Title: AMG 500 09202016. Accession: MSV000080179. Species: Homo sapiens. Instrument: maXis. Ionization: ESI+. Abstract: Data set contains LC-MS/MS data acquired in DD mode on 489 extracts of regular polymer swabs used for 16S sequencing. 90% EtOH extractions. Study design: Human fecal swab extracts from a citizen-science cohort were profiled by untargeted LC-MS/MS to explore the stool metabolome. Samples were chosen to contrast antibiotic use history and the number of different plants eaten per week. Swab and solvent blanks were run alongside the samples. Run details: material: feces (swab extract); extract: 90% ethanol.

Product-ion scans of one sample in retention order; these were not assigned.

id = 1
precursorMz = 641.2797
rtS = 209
m/z  Intensity
93.0660  7
105.0677  8
128.0618  8
133.0993  10
145.1039  6
157.1007  9
173.1370  6
199.1479  30
253.2108  6
519.2606  6
579.2793  7
581.2700  9
639.3010  65
641.2759  100

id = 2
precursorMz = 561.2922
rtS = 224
m/z  Intensity
79.0535  5
91.0543  5
95.0841  7
107.0857  7
117.0692  9
119.0848  7
131.0856  10
145.1013  23
146.1067  6
157.1036  5
159.1188  9
201.1646  100
202.1683  9
261.1854  9

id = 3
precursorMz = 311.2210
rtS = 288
m/z  Intensity
81.0698  7
84.0555  7
87.0433  7
95.0849  10
107.0873  12
109.0985  10
120.9456  6
165.0755  8
191.1828  7
195.0094  7
201.0389  7
227.0636  7
255.2102  9
311.2227  100

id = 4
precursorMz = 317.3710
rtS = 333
m/z  Intensity
79.0800  4
81.0946  16
82.1012  3
83.1112  11
85.0931  3
95.1151  19
97.1319  13
109.1363  12
111.1523  9
123.1562  8
137.1778  8
151.1971  3
255.3146  100
256.3180  19

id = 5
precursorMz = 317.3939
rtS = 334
m/z  Intensity
81.1008  61
83.1193  11
85.0635  9
89.0943  9
93.1086  13
95.1213  100
96.1228  9
109.1440  23
110.1495  16
123.1669  22
137.1838  14
183.8827  14
202.2478  9
272.3108  12

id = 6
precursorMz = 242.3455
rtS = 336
m/z  Intensity
119.1318  6
156.1391  7
195.1799  4
242.3463  100

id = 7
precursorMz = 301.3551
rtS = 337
m/z  Intensity
79.0810  17
81.0600  55
81.0969  31
83.1131  22
91.0846  19
95.0809  100
95.1180  34
96.0841  12
107.0847  28
121.1419  14
135.1624  12
137.1799  11
165.1890  13
301.3548  42

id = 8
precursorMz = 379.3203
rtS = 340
m/z  Intensity
79.0615  18
81.0408  29
81.0776  29
87.0521  25
91.0620  18
95.0573  63
95.0931  33
113.0704  100
121.1138  26
135.1301  16
205.1766  18
219.2310  26
301.2807  87
319.2929  32

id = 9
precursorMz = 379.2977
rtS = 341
m/z  Intensity
81.0363  17
81.0722  30
91.0568  11
95.0516  45
95.0890  24
107.0518  11
113.0634  100
117.0752  11
121.1065  16
131.0882  11
149.1375  11
219.2180  15
301.2626  54
319.2726  20

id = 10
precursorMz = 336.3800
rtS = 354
m/z  Intensity
150.1472  11
152.1645  5
194.1561  7
195.1633  15
224.2130  84
225.2157  5
336.3792  100

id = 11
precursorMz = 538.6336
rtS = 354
m/z  Intensity
89.0922  93
95.1206  25
133.1353  86
177.1781  49
406.3685  21
407.3776  29
421.3972  45
422.4044  31
437.4323  40
509.4823  78
521.6013  100
522.4539  22
522.6048  24
538.6363  41

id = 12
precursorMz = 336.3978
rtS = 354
m/z  Intensity
95.0896  2
150.1557  6
152.1721  3
194.1675  7
195.1724  7
196.1739  2
224.2249  69
225.2272  8
336.3974  100

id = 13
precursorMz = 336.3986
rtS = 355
m/z  Intensity
81.1041  12
91.0919  8
93.1093  6
95.0898  10
109.1135  4
119.1370  14
133.1580  4
150.1584  8
195.1732  21
209.2185  4
224.2249  79
225.2310  7
277.3232  3
336.3972  100

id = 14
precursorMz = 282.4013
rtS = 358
m/z  Intensity
81.1044  98
93.1076  70
95.1254  100
100.1165  84
111.1307  48
121.1536  24
125.1505  24
135.1616  30
135.1771  49
142.1855  54
168.2177  29
181.2355  40
231.1457  29
258.8770  29

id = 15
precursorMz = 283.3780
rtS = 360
m/z  Intensity
79.0849  82
83.1170  58
95.1217  62
97.1038  73
109.1442  69
112.1271  69
121.1516  56
125.1451  58
135.1720  82
163.2140  64
187.1777  100
226.1947  76
252.2264  87
275.8302  47

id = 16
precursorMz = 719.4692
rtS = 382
m/z  Intensity
143.1084  3
171.1393  20
227.2011  18
255.2310  4
311.2878  7
319.1455  2
715.4605  7
716.4576  11
717.4723  100
719.4658  92

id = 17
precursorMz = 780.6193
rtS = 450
m/z  Intensity
99.0809  3
117.0907  3
133.0873  5
143.1090  9
157.1039  2
171.1382  7
199.1709  3
227.2011  38
228.2053  6
255.2329  7
283.2651  4
311.3015  8
367.3568  11
780.6200  100

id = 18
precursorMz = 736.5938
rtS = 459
m/z  Intensity
95.0862  5
143.1079  23
171.1386  13
199.1686  7
227.2003  42
255.2356  4
283.2615  6
284.2641  4
311.2934  27
312.2962  7
357.2770  6
367.3587  14
368.3629  5
736.5955  100

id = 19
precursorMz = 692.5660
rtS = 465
m/z  Intensity
99.0783  1
143.1077  8
171.1393  2
199.1671  3
227.2009  44
228.2069  5
255.2365  2
283.2689  3
311.2923  5
312.2989  3
534.5197  1
552.5382  4
553.5278  1
692.5681  100

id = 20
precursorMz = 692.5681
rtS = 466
m/z  Intensity
81.0690  2
95.0846  3
133.0860  2
143.1066  11
199.1698  4
213.1529  2
227.2017  44
228.2060  7
255.2322  3
283.2537  2
311.2969  14
552.5346  8
553.5435  2
692.5678  100

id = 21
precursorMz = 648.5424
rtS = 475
m/z  Intensity
87.0400  3
143.1101  3
147.1194  4
171.1378  3
176.1625  3
215.1340  3
227.2028  47
228.2015  8
255.2365  7
283.2668  6
311.2862  9
379.2703  3
647.0077  4
648.5430  100

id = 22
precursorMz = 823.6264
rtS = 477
m/z  Intensity
171.1388  3
199.1700  3
227.2012  100
228.2049  15
255.2330  97
256.2365  18
264.2706  2
283.2628  3
311.2951  4

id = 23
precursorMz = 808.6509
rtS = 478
m/z  Intensity
121.1053  1
171.1379  8
172.1443  1
199.1711  2
227.2011  22
228.2037  3
255.2331  22
256.2382  4
283.2601  1
311.2954  6
312.2939  1
804.5482  1
805.5466  1
808.6506  100

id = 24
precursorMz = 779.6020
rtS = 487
m/z  Intensity
197.1193  4
199.1337  5
199.1700  12
200.1790  3
227.2013  80
228.2051  14
255.2332  100
256.2361  15
283.2638  11
284.2656  3

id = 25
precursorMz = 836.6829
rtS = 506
m/z  Intensity
171.1373  1
227.2018  17
228.2071  3
255.2325  10
256.2364  2
283.2646  13
284.2684  2
309.2808  5
310.2874  1
311.2940  1
339.3275  2
834.6683  2
836.6834  100

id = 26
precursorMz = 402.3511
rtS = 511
m/z  Intensity
83.0832  2
121.0655  6
123.0451  4
136.0520  15
137.0596  44
138.0664  15
149.0601  4
150.0685  4
163.0751  5
177.0925  27
178.0970  5
191.1092  6
400.3647  3
402.3504  100

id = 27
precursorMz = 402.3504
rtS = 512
m/z  Intensity
108.0551  3
109.0650  2
110.0683  3
121.0648  3
131.0924  3
136.0519  10
137.0605  36
138.0678  11
149.0954  3
150.0690  6
177.0918  21
178.0954  6
191.1086  3
402.3519  100

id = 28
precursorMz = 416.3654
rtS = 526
m/z  Intensity
95.0841  2
122.0712  5
123.0800  5
124.0816  3
135.0817  6
149.0977  3
150.0689  16
151.0760  89
152.0807  14
164.0834  4
177.0919  7
191.1077  18
205.1240  3
416.3645  100

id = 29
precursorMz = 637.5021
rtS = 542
m/z  Intensity
95.0837  2
250.2533  7
264.2684  18
265.2618  2
282.2795  3
300.2905  2
357.2811  12
590.5857  2
602.5848  2
616.6099  3
617.6074  3
620.6033  5
621.6032  2
637.5022  100

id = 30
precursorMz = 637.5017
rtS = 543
m/z  Intensity
83.0877  2
149.1315  2
227.2027  4
250.2529  6
251.2580  2
264.2693  7
265.2716  2
309.2836  4
357.2789  11
358.2873  2
602.5878  2
616.6008  3
622.5974  3
637.5027  100

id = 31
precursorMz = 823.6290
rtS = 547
m/z  Intensity
101.0940  1
117.0491  1
117.1068  2
197.0799  1
227.2036  2
255.2317  3
256.2397  4
309.2739  5
312.2920  1
819.1479  1
819.6721  1
820.6831  11
821.6960  8
823.6252  100

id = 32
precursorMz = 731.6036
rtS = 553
m/z  Intensity
227.2019  65
228.2071  11
255.2322  83
256.2363  14
283.2629  100
284.2657  17
285.2644  2
311.2951  60
312.2999  15
313.3092  3

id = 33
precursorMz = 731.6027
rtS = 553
m/z  Intensity
97.1006  2
227.2017  100
228.2035  11
229.2034  2
255.2327  87
256.2352  16
283.2643  93
284.2667  25
285.2607  2
311.2951  90
312.2982  20

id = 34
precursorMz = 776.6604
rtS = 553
m/z  Intensity
81.0521  2
107.0872  4
123.1133  3
199.1708  4
227.2098  4
255.2341  13
256.2343  6
283.2646  10
284.2658  5
309.2802  22
310.2805  6
311.2953  6
774.6513  4
776.6638  100

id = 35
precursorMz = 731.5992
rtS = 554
m/z  Intensity
227.2013  100
228.2072  18
255.2318  66
256.2342  6
283.2638  48
284.2679  11
311.2950  98
312.3000  24
313.3033  3

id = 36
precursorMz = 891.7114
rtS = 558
m/z  Intensity
255.2320  9
283.2638  100
284.2673  16
285.2702  2
311.2948  10

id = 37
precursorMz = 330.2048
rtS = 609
m/z  Intensity
124.0877  63
125.0711  7
125.0883  13
147.1140  6
148.0827  12
165.1152  50
189.1182  13
207.1255  100
208.1269  8
218.8612  15
230.1395  13
272.1414  7
276.9285  8
330.2006  6

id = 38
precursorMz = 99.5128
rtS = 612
m/z  Intensity
79.0001  17
87.0027  90
88.0044  30
96.0094  29
97.0100  100
98.0074  37

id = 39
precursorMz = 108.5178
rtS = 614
m/z  Intensity
74.9980  16
87.0031  53
95.0096  18
95.0297  15
96.0086  100
97.0088  32
104.0189  14
106.0189  31

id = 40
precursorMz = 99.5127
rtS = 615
m/z  Intensity
87.0042  63
88.0031  7
88.0175  2
89.9498  2
90.9485  3
92.9479  3
96.0088  65
97.0103  100
98.0076  10

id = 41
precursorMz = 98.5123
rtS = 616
m/z  Intensity
77.0016  9
77.9974  9
86.0064  23
86.0268  11
87.0035  76
88.0215  11
90.9456  11
95.0097  12
96.0087  100
97.0113  20

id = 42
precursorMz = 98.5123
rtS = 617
m/z  Intensity
87.0028  58
87.0485  8
89.9496  6
92.9466  7
95.0095  13
95.9416  16
95.9752  9
96.0097  100
96.0978  7
97.0078  6

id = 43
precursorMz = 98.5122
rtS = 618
m/z  Intensity
87.0047  99
90.9475  10
96.0100  100
97.0109  13

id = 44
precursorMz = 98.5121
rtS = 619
m/z  Intensity
87.0056  76
89.9522  13
90.9465  26
95.8549  10
95.9900  15
96.0106  100
97.0101  18

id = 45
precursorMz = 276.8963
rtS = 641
m/z  Intensity
145.8999  12
169.9343  15
171.8724  9
178.9073  9
189.8867  14
203.9389  13
213.9233  28
214.9254  10
219.9335  19
226.8955  34
231.9353  100
236.9443  12
247.9988  10
253.8855  44

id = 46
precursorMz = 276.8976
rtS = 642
m/z  Intensity
167.9170  29
169.9321  25
201.9155  21
203.9392  35
204.9456  21
213.9261  92
226.8933  42
229.9965  22
231.9347  100
236.9332  23
252.8862  22
253.8800  22
270.8765  29
275.1574  18

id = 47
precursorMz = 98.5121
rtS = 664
m/z  Intensity
87.0024  100
95.0102  18
96.0085  55

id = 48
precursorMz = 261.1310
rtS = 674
m/z  Intensity
107.0844  10
116.0683  5
163.9690  10
174.8959  12
226.8925  14
227.0323  10
240.8833  13
251.1546  10
261.1317  100

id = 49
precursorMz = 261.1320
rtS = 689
m/z  Intensity
81.0693  9
206.9267  9
220.8873  10
226.8882  11
229.9059  6
231.9000  7
242.1740  12
244.1291  8
261.1292  100

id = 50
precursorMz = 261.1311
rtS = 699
m/z  Intensity
148.0455  6
227.1734  8
241.2791  9
241.8580  8
259.1185  22
261.1297  100

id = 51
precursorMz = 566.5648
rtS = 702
m/z  Intensity
82.0695  1
83.0834  1
127.1140  2
130.0680  1
135.0817  3
172.1144  2
184.1680  25
185.1777  3
255.2469  3
366.3768  2
397.7440  2
548.5627  2
549.4055  1
566.5641  100

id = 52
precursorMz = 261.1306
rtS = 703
m/z  Intensity
81.0689  15
84.0813  19
259.2763  13
261.1295  100

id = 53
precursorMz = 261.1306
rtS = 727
m/z  Intensity
186.0969  10
208.8969  13
236.8754  5
254.9138  10
259.1155  18
261.1292  100

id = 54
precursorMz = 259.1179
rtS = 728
m/z  Intensity
89.0577  11
166.0764  5
206.0391  14
235.8725  6
240.2626  6
259.1196  100

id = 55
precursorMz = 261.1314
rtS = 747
m/z  Intensity
90.9468  8
176.0240  9
200.1001  10
215.9040  6
236.8724  5
249.9086  18
259.1191  4
261.1294  100

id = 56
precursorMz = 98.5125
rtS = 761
m/z  Intensity
86.5026  16
87.0040  11
87.5031  12
90.9469  8
95.5102  13
96.0104  100
98.5125  17

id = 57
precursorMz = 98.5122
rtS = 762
m/z  Intensity
86.0061  21
87.0040  77
96.0104  100
97.0094  57

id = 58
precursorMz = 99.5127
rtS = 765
m/z  Intensity
87.0029  45
96.0083  41
97.0102  100

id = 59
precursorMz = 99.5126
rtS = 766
m/z  Intensity
81.0656  17
87.0044  16
87.0260  14
88.0021  15
96.0099  81
97.0073  100
